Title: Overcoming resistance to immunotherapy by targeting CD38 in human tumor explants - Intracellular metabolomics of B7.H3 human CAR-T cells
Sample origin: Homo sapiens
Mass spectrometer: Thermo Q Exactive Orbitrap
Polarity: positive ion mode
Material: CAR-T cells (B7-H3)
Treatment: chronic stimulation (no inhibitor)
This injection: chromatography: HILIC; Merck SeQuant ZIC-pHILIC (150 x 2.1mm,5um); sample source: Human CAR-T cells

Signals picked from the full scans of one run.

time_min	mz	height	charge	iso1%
5.42	232.119	1.2e6	-	-
5.42	153.077	1.2e6	-	-
5.42	195.088	1.2e6	-	-
5.42	144.113	1.2e6	-	-
5.42	148.087	1.2e6	-	-
5.42	141.077	1.1e6	-	-
5.42	191.093	1.1e6	-	-
5.42	195.124	1.1e6	-	-
5.42	218.104	1.1e6	-	-
5.42	178.109	1.0e6	-	-
5.42	234.135	1.0e6	-	-
5.42	202.109	9.9e5	-	-
5.42	217.120	9.4e5	-	-
5.42	180.113	9.4e5	-	-
5.42	142.061	9.1e5	-	-
5.42	185.104	8.6e5	-	-
5.42	161.082	8.4e5	-	-
5.42	172.108	8.3e5	-	-
5.42	180.077	8.2e5	-	-
5.42	221.104	8.0e5	-	-
5.42	246.135	7.7e5	-	-
5.42	177.077	7.4e5	-	-
5.42	322.094	7.3e5	-	-
5.42	219.124	7.1e5	-	-
5.42	134.072	7.1e5	-	-
5.42	150.065	6.8e5	-	-
5.42	221.114	6.0e5	-	-
5.42	208.108	5.7e5	-	-
5.42	173.102	5.5e5	-	-
5.42	108.056	4.6e5	-	-
5.42	198.124	4.4e5	-	-
5.42	267.145	3.5e5	-	-
5.42	199.089	3.1e5	-	-
5.42	265.104	2.8e5	-	-
5.42	313.151	2.8e5	-	-
5.42	115.050	2.8e5	-	-
5.42	257.150	2.7e5	-	-
5.42	225.087	2.7e5	-	-
5.44	139.113	4.0e5	-	-
5.46	86.060	1.3e6	-	-
5.46	85.076	1.2e6	-	-
5.46	304.084	9.5e5	-	-
5.46	103.087	6.5e5	-	-
5.46	91.107	4.1e5	-	-
5.46	209.093	4.1e5	-	-
5.46	303.087	2.6e5	-	-
5.46	238.192	2.6e5	-	-
5.48	139.125	5.0e5	-	-
5.48	173.129	4.4e5	-	-
5.48	289.130	2.4e5	-	-
5.50	427.168	7.6e5	-	-
5.50	87.044	2.6e5	-	-
5.50	383.218	2.4e5	-	-
5.52	244.119	6.6e5	-	-
5.52	180.146	5.5e5	-	-
5.52	308.118	4.8e5	-	-
5.52	343.114	3.5e5	-	-
5.52	251.135	3.4e5	-	-
5.54	420.151	7.1e5	-	-
5.54	168.069	6.5e5	-	-
5.54	205.182	3.1e5	-	-
5.56	231.117	8.0e5	-	-
5.59	155.093	2.4e6	-	-
5.59	167.093	2.4e6	-	-
5.59	181.109	2.2e6	-	-
5.59	123.067	2.1e6	-	-
5.59	117.066	2.1e6	-	-
5.59	97.076	2.0e6	-	-
5.59	139.098	1.8e6	-	-
5.59	169.109	1.8e6	-	-
5.59	125.082	1.8e6	-	-
5.59	138.067	1.8e6	-	-
5.59	126.103	1.8e6	-	-
5.59	128.082	1.8e6	-	-
5.59	175.098	1.8e6	-	-
5.59	141.077	1.8e6	-	-
5.59	149.083	1.7e6	-	-
5.59	220.120	1.7e6	-	-
5.59	194.104	1.7e6	-	-
5.59	168.114	1.7e6	-	-
5.59	114.066	1.7e6	-	-
5.59	127.087	1.7e6	-	-
5.59	115.087	1.7e6	-	-
5.59	145.097	1.7e6	-	-
5.59	165.077	1.7e6	-	-
5.59	197.104	1.6e6	-	-
5.59	209.104	1.6e6	-	-
5.59	208.120	1.6e6	-	-
5.59	150.103	1.6e6	-	-
5.59	144.113	1.5e6	-	-
5.59	182.093	1.5e6	-	-
5.59	206.104	1.5e6	-	-
5.59	191.093	1.4e6	-	-
5.59	138.103	1.4e6	-	-
5.59	142.098	1.4e6	-	-
5.59	178.109	1.3e6	-	-
5.59	111.092	1.3e6	-	-
5.59	164.093	1.3e6	-	-
5.59	232.120	1.3e6	-	-
5.59	153.077	1.3e6	-	-
5.59	205.109	1.3e6	-	-
5.59	183.088	1.2e6	-	-
5.59	168.077	1.2e6	-	-
5.59	148.087	1.2e6	-	-
5.59	202.109	1.2e6	-	-
5.59	195.088	1.2e6	-	-
5.59	211.119	1.2e6	-	-
5.59	194.093	1.2e6	-	-
5.59	218.104	1.1e6	-	-
5.59	131.082	1.1e6	-	-
5.59	142.061	1.1e6	-	-
5.59	99.055	1.0e6	-	-
5.59	236.114	1.0e6	-	-
5.59	177.114	1.0e6	-	-
5.59	183.125	1.0e6	-	-
5.59	232.093	9.9e5	-	-
5.59	223.119	9.8e5	-	-
5.59	102.066	9.7e5	-	-
5.59	195.125	9.5e5	-	-
5.59	116.082	9.4e5	-	-
5.59	216.124	8.8e5	-	-
5.59	234.135	8.5e5	-	-
5.59	159.077	8.4e5	-	-
5.59	188.093	8.3e5	-	-
5.59	85.076	8.2e5	-	-
5.59	124.051	8.1e5	-	-
5.59	161.082	7.4e5	-	-
5.59	246.135	7.3e5	-	-
5.59	130.098	7.3e5	-	-
5.59	263.125	7.3e5	-	-
5.59	222.099	7.3e5	-	-
5.59	189.114	6.9e5	-	-
5.59	217.082	6.8e5	-	-
5.59	157.097	6.8e5	-	-
5.59	135.067	6.6e5	-	-
5.59	219.124	6.5e5	-	-
5.59	177.077	6.2e5	-	-
5.59	192.087	6.2e5	-	-
5.59	180.077	6.2e5	-	-
5.59	134.072	6.1e5	-	-
5.59	154.061	5.8e5	-	-
5.59	289.140	5.6e5	-	-
5.59	214.109	5.6e5	-	-
5.59	187.098	5.5e5	-	-
5.59	147.077	5.2e5	-	-
5.59	117.102	5.0e5	-	-
5.59	230.104	4.7e5	-	-
5.59	129.105	4.7e5	-	-
5.59	207.088	4.6e5	-	-
5.59	198.113	4.2e5	-	-
5.59	206.093	4.0e5	-	-
5.59	172.072	3.9e5	-	-
5.59	245.151	3.3e5	-	-
5.59	244.130	3.3e5	-	-
5.59	192.075	2.5e5	-	-
5.61	328.103	5.1e5	-	-
5.61	290.135	3.1e5	-	-
5.63	184.108	1.8e6	-	-
5.63	286.140	5.8e5	-	-
5.63	180.114	5.6e5	-	-
5.63	235.119	5.1e5	-	-
5.63	162.103	4.4e5	-	-
5.63	121.076	4.0e5	-	-
5.63	207.182	3.9e5	-	-
5.63	181.072	3.8e5	-	-
5.63	212.199	3.7e5	-	-
5.63	205.120	3.5e5	-	-
5.63	176.082	3.2e5	-	-
5.65	204.113	6.2e5	-	-
5.65	200.165	4.7e5	-	-
5.65	190.051	2.7e5	-	-
5.67	281.135	8.3e5	-	-
5.67	227.087	7.1e5	-	-
5.67	338.146	5.5e5	-	-
5.67	307.114	4.4e5	-	-
5.69	190.098	9.4e5	-	-
5.69	324.093	3.3e5	-	-
5.69	148.055	3.0e5	-	-
5.73	285.108	9.0e5	1	17
5.73	204.136	3.3e5	-	-
5.73	252.098	3.3e5	-	-
5.75	145.061	4.0e5	-	-
5.77	163.072	1.3e6	-	-
5.77	275.124	9.7e5	-	-
5.77	85.028	4.7e5	-	-
5.77	230.066	4.6e5	-	-
5.77	145.050	4.5e5	-	-
5.77	205.121	4.5e5	-	-
5.79	112.051	1.3e6	-	-
5.79	190.071	3.3e5	-	-
5.81	128.954	2.2e6	-	-
5.81	217.119	2.2e6	1	10
5.81	97.076	1.4e6	-	-
5.81	117.066	7.7e5	-	-
5.81	123.041	4.6e5	-	-
5.81	158.093	3.8e5	-	-
5.81	103.087	3.5e5	-	-
5.81	156.113	2.7e5	-	-
5.81	100.039	2.4e5	-	-
5.83	162.113	1.5e6	-	-
5.83	116.071	4.5e5	-	-
5.83	332.146	2.8e5	-	-
5.85	127.062	1.4e6	-	-
5.85	242.284	9.2e5	-	-
5.85	320.109	3.3e5	-	-
5.87	130.087	3.9e5	-	-
5.87	155.045	3.7e5	-	-
5.87	134.118	3.4e5	-	-
5.89	158.045	1.2e6	-	-
5.89	232.094	6.7e5	-	-
5.89	260.124	5.0e5	-	-
5.89	211.012	4.7e5	-	-
5.89	192.125	2.6e5	-	-
5.89	300.120	2.5e5	-	-
5.89	239.103	2.4e5	-	-
5.91	236.064	3.8e5	-	-
5.91	185.045	3.2e5	-	-
5.91	106.086	2.9e5	-	-
5.92	190.083	1.1e6	-	-
5.92	118.081	6.8e5	-	-
5.92	140.126	3.0e5	-	-
5.92	266.114	2.9e5	-	-
5.94	203.055	1.3e6	-	-
5.94	127.073	1.2e6	-	-
5.94	187.072	7.1e5	-	-
5.96	138.116	2.3e6	-	-
5.96	138.122	4.0e5	-	-
5.96	183.083	2.8e5	-	-
5.96	118.052	2.6e5	-	-
5.96	154.045	2.5e5	-	-
5.96	74.087	2.5e5	-	-
5.98	118.082	1.1e6	-	-
5.98	377.251	4.9e5	-	-
5.98	91.107	4.9e5	-	-
5.98	180.146	4.8e5	-	-
6.00	269.088	2.3e6	1	15
6.00	307.044	7.3e5	-	-
6.00	370.234	5.1e5	-	-
6.00	141.124	3.0e5	-	-
6.02	291.070	2.3e6	1	13
6.02	239.067	6.4e5	-	-
6.02	178.071	4.1e5	-	-
6.02	278.087	2.8e5	-	-
6.04	137.082	2.1e6	-	-
6.04	196.108	1.4e6	1	11
6.04	139.098	6.8e5	-	-
6.04	138.103	5.6e5	-	-
6.04	139.125	5.1e5	-	-
6.04	144.113	4.3e5	-	-
6.04	134.071	3.3e5	-	-
6.04	234.918	3.2e5	-	-
6.04	182.191	3.0e5	-	-
6.06	140.068	1.1e6	-	-
6.06	339.130	5.8e5	-	-
6.06	185.165	5.0e5	-	-
6.06	274.911	2.6e5	-	-
6.06	207.182	2.4e5	-	-
6.14	248.150	8.3e5	-	-
6.14	259.093	4.9e5	-	-
6.14	251.103	3.7e5	-	-
6.16	73.076	2.3e6	-	-
6.16	277.103	1.5e6	1	12
6.16	228.098	8.0e5	-	-
6.16	327.103	3.6e5	-	-
6.16	102.066	3.5e5	-	-
6.18	90.066	1.7e6	-	-
6.18	171.028	6.2e5	-	-
6.18	331.114	5.8e5	-	-
6.18	185.056	5.3e5	-	-
6.20	142.098	1.5e6	-	-
6.20	276.119	5.3e5	-	-
6.20	156.051	3.7e5	-	-
6.20	113.035	3.3e5	-	-
6.20	174.124	2.7e5	-	-
6.22	239.087	6.5e5	-	-
6.24	292.114	2.5e5	-	-
6.24	377.146	2.4e5	-	-
6.26	328.121	1.6e6	-	-
6.27	189.074	7.8e5	-	-
6.27	322.107	4.1e5	-	-
6.27	217.104	3.1e5	-	-
6.27	135.028	2.6e5	-	-
6.33	185.065	1.4e6	-	-
6.33	107.066	6.5e5	-	-
6.33	157.072	6.3e5	-	-
6.33	145.072	6.0e5	-	-
6.33	307.077	5.2e5	-	-
6.33	204.100	3.8e5	-	-
6.33	240.156	3.1e5	-	-
6.33	200.036	3.0e5	-	-
6.33	159.092	2.4e5	-	-
6.35	140.045	9.7e5	-	-
6.35	157.097	8.4e5	-	-
6.35	316.223	8.1e5	-	-
6.35	155.075	6.4e5	-	-
6.35	153.114	5.9e5	-	-
6.35	177.114	5.3e5	-	-
6.35	282.120	5.0e5	-	-
6.35	143.101	3.8e5	-	-
6.35	146.045	3.4e5	-	-
6.35	146.060	3.2e5	-	-
6.35	229.099	3.0e5	-	-
6.37	104.053	8.6e5	-	-
6.41	185.112	6.2e5	-	-
6.41	156.079	5.7e5	-	-
6.41	138.055	5.1e5	-	-
6.41	203.113	3.6e5	-	-
6.41	201.051	3.4e5	-	-
6.41	151.123	2.5e5	-	-
6.43	208.108	6.5e5	-	-
6.43	126.103	3.5e5	-	-
6.45	137.071	1.6e6	-	-
6.45	118.123	1.3e6	-	-
6.45	253.080	8.6e5	-	-
6.45	107.061	6.4e5	-	-
6.45	245.066	5.7e5	-	-
6.45	212.056	5.1e5	-	-
6.45	400.245	2.6e5	-	-
6.47	207.077	2.5e5	-	-
6.49	87.044	1.6e6	-	-
6.51	273.108	6.2e5	-	-
6.51	146.124	4.4e5	-	-
6.51	138.077	3.2e5	-	-
6.55	178.123	9.8e5	1	12
6.55	90.092	7.0e5	-	-
6.57	244.093	1.5e6	1	11
6.57	221.113	1.4e6	-	-
6.57	263.124	7.2e5	-	-
6.57	170.118	6.8e5	-	-
6.57	230.103	6.4e5	-	-
6.57	127.087	5.6e5	-	-
6.57	243.095	5.2e5	-	-
6.57	297.108	3.9e5	-	-
6.57	216.098	2.6e5	-	-
6.59	104.107	1.4e6	-	-
6.59	113.108	9.4e5	-	-
6.59	72.045	4.3e5	-	-
6.63	189.087	2.1e6	1	8
6.63	136.087	1.2e6	-	-
6.65	269.114	3.9e5	-	-
6.67	165.103	7.8e5	-	-
6.67	74.060	6.2e5	-	-
6.67	261.108	3.9e5	-	-
6.68	204.135	7.8e5	-	-
6.68	196.108	4.4e5	-	-
6.68	196.145	2.8e5	-	-
6.68	182.129	2.4e5	-	-
6.70	197.093	2.4e5	-	-
6.70	268.999	2.4e5	-	-
6.72	139.098	4.5e5	-	-
6.74	177.087	7.6e5	-	-
6.74	206.090	4.4e5	-	-
6.74	255.109	3.2e5	-	-
6.76	243.061	7.1e5	-	-
6.78	214.119	1.7e6	1	11
6.78	205.105	1.5e6	-	-
6.78	145.072	7.5e5	-	-
6.78	133.072	6.2e5	-	-
6.78	312.111	2.6e5	-	-
6.80	152.057	2.1e6	-	-
6.80	225.135	2.1e6	1	11
6.80	174.039	4.7e5	-	-
6.80	249.135	3.7e5	-	-
6.84	200.053	7.1e5	-	-
6.86	186.160	1.3e6	-	-
6.86	146.045	7.6e5	-	-
6.86	134.081	4.5e5	-	-
6.88	146.981	1.1e6	-	-
6.88	188.056	7.2e5	-	-
6.88	203.139	7.1e5	-	-
6.88	148.097	6.0e5	-	-
6.88	194.103	3.4e5	-	-
6.90	187.108	6.7e5	-	-
6.90	218.988	5.1e5	-	-
6.90	457.144	2.9e5	-	-
6.94	104.993	4.8e5	-	-
6.94	130.087	3.6e5	-	-
6.94	132.095	2.9e5	-	-
6.94	183.124	2.6e5	-	-
6.94	144.928	2.6e5	-	-
6.96	181.029	9.5e5	-	-
6.96	170.129	7.3e5	-	-
6.96	225.087	7.1e5	1	16
6.96	196.004	7.0e5	-	-
6.96	231.124	6.1e5	-	-
6.96	129.103	4.0e5	-	-
6.96	157.134	3.6e5	-	-
6.96	241.119	3.1e5	-	-
6.96	140.002	3.1e5	-	-
6.96	165.088	2.6e5	-	-
6.98	144.982	2.2e6	-	-
6.98	165.051	1.8e6	1	10
6.98	125.035	9.3e5	-	-
6.98	190.083	6.1e5	-	-
6.98	236.065	4.8e5	-	-
6.98	146.165	4.8e5	-	-
6.98	186.088	3.9e5	-	-
6.98	166.062	3.2e5	-	-
6.98	209.093	2.4e5	-	-
6.98	206.078	2.4e5	-	-
